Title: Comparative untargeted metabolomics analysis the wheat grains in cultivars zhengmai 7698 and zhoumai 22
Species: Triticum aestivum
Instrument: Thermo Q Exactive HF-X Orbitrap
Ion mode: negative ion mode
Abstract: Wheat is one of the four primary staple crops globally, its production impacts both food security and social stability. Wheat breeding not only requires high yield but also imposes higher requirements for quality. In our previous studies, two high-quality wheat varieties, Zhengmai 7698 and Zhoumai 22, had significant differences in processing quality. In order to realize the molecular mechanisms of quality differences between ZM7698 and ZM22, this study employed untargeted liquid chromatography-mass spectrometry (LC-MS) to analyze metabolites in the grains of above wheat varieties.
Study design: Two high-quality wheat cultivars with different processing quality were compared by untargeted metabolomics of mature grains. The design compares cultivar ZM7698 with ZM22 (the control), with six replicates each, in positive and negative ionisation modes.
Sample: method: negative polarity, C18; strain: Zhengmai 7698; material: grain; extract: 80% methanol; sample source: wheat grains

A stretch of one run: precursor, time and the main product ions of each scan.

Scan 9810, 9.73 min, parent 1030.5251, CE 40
{[300.9121, 24] [300.9797, 100] [301.0379, 36] [363.7588, 25] [405.9250, 25] [922.7275, 28]}

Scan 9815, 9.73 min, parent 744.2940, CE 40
{[107.8859, 18] [112.9844, 100] [281.2523, 67] [300.9625, 33] [301.0056, 90] [586.9963, 20] [710.3121, 41]}

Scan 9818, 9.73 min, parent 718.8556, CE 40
{[62.0385, 8] [66.0558, 8] [124.1428, 9] [146.9477, 9] [213.7706, 100] [255.2351, 9] [300.9878, 47]}

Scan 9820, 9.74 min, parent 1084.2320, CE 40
{[92.3161, 15] [124.7670, 14] [141.4204, 16] [159.3782, 15] [198.6061, 13] [215.7386, 100] [215.7653, 54] [229.6242, 16] [300.9764, 28] [767.7966, 17]}

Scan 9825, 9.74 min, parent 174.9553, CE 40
{[118.9652, 30] [146.9603, 100] [160.9761, 4] [174.9555, 16]}

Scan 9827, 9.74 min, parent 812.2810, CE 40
{[80.9507, 9] [112.9853, 15] [129.8699, 9] [133.1525, 10] [213.9256, 100] [213.9516, 59] [270.9265, 9] [300.9739, 31] [301.0164, 17] [387.1278, 11] [679.2748, 11]}

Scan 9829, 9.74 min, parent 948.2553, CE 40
{[109.0708, 13] [126.1605, 12] [300.9606, 17] [301.0023, 100] [709.9009, 32] [742.4832, 15]}

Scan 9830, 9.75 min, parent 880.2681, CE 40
{[112.9858, 37] [135.1223, 24] [194.0299, 27] [295.1755, 24] [300.9915, 100] [331.2965, 24] [335.3231, 25] [369.2444, 25] [746.2147, 26] [858.2527, 28]}

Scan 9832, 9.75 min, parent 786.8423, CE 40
{[153.1553, 19] [188.0847, 27] [286.2545, 23] [300.9369, 30] [300.9914, 100] [518.7877, 22] [725.6357, 29]}

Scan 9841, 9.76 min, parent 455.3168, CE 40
{[107.0501, 8] [109.0648, 67] [112.9845, 60] [114.9898, 20] [180.9736, 8] [213.7979, 100] [248.9630, 13] [250.9682, 18] [251.7222, 5] [291.8046, 7] [300.9744, 19] [301.2578, 20] [411.3342, 16] [455.3209, 97]}

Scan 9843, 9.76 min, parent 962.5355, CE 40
{[97.9016, 29] [155.1090, 31] [173.9387, 26] [215.2293, 30] [216.1727, 30] [300.9767, 100] [301.0375, 52] [687.9151, 34] [728.6722, 30]}

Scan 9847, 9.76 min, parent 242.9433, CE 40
{[118.9652, 14] [146.9603, 74] [160.9755, 3] [174.9554, 100] [215.0385, 5]}

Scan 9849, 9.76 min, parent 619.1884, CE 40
{[104.1089, 15] [111.1239, 14] [152.9963, 31] [255.2338, 74] [279.2372, 41] [300.9622, 30] [301.0036, 100] [483.2121, 27] [483.2820, 80]}

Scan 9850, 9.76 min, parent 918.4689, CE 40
{[158.8831, 10] [213.8474, 100] [213.8737, 50] [300.9823, 36] [522.5656, 9]}

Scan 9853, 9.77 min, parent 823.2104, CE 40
{[129.0302, 12] [159.0393, 11] [300.9962, 100] [711.9592, 27]}

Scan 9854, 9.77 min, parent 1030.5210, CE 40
{[300.9556, 57] [301.0127, 100] [347.1205, 30] [442.8776, 38]}

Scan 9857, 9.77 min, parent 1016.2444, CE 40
{[83.8675, 12] [300.9916, 100] [558.5888, 14] [709.5216, 28] [941.2677, 15]}

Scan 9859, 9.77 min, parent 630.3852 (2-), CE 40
{[97.6316, 4] [129.9699, 4] [152.9946, 38] [171.1017, 8] [279.2007, 7] [279.2328, 92] [280.2339, 6] [281.7216, 4] [285.7245, 4] [301.0047, 21] [317.4847, 4] [369.0947, 5] [630.3780, 100] [709.9018, 7] [1080.1914, 5]}

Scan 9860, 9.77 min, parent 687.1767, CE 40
{[112.9857, 17] [152.9968, 43] [168.0359, 19] [255.2338, 100] [279.2372, 54] [280.2390, 19] [300.9857, 89] [380.7708, 15] [449.1622, 14] [483.2764, 88]}

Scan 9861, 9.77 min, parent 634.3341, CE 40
{[112.9848, 28] [127.8419, 14] [128.1681, 12] [152.8637, 13] [162.8614, 12] [300.9824, 100]}

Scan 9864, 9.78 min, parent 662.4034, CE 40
{[55.9314, 14] [78.9586, 32] [85.8683, 16] [152.9962, 25] [279.2070, 19] [279.2382, 70] [300.9785, 100] [301.0216, 30] [366.2926, 16] [392.1095, 16] [457.1308, 17] [630.3865, 35]}

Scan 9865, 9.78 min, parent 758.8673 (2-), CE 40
{[126.3414, 23] [171.1020, 21] [173.0723, 18] [190.5143, 17] [221.6663, 34] [221.6870, 39] [255.2333, 67] [271.2277, 42] [277.2173, 32] [279.2343, 100] [295.2277, 60] [300.9651, 36] [301.0150, 34] [523.2549, 20] [570.6553, 21] [630.6712, 21] [687.6718, 21] [1147.9622, 20]}

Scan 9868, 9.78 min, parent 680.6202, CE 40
{[73.0290, 9] [142.8381, 7] [180.8798, 6] [223.2080, 12] [232.1331, 7] [301.0015, 23] [337.3484, 40] [347.1743, 7] [383.3590, 23] [438.4067, 8] [545.6663, 6] [594.5966, 6] [680.6199, 100]}

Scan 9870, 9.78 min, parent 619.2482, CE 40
{[78.9584, 10] [112.9854, 14] [118.9350, 7] [152.9966, 31] [255.2327, 84] [279.2365, 24] [301.0033, 31] [415.2310, 12] [483.2075, 14] [483.2761, 100]}

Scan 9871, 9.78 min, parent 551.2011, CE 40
{[78.9579, 11] [152.9949, 32] [227.0315, 4] [255.2329, 95] [279.2327, 12] [300.9862, 5] [415.2258, 6] [483.2735, 100]}

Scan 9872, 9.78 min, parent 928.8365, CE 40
{[209.8690, 10] [300.9919, 100] [675.3776, 12] [710.5086, 25] [723.0919, 14]}

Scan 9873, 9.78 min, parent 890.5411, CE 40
{[145.0339, 43] [173.9058, 41] [208.2197, 40] [293.2156, 55] [301.0104, 100] [543.9185, 42]}

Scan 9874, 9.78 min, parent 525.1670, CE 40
{[84.8912, 8] [112.9847, 100] [124.8329, 8] [134.8261, 7] [213.9649, 41] [213.9912, 86] [253.2168, 45] [300.9824, 37] [321.2052, 65] [389.1970, 9]}

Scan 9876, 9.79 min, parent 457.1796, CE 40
{[109.0658, 32] [112.9845, 78] [139.0411, 11] [214.0867, 21] [214.1239, 54] [214.1625, 17] [253.2171, 53] [301.0066, 20] [321.2046, 100]}

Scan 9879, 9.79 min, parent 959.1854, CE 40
{[72.7605, 6] [159.2750, 8] [213.5292, 40] [213.5551, 100] [300.9666, 14] [301.0087, 25] [892.0161, 7]}
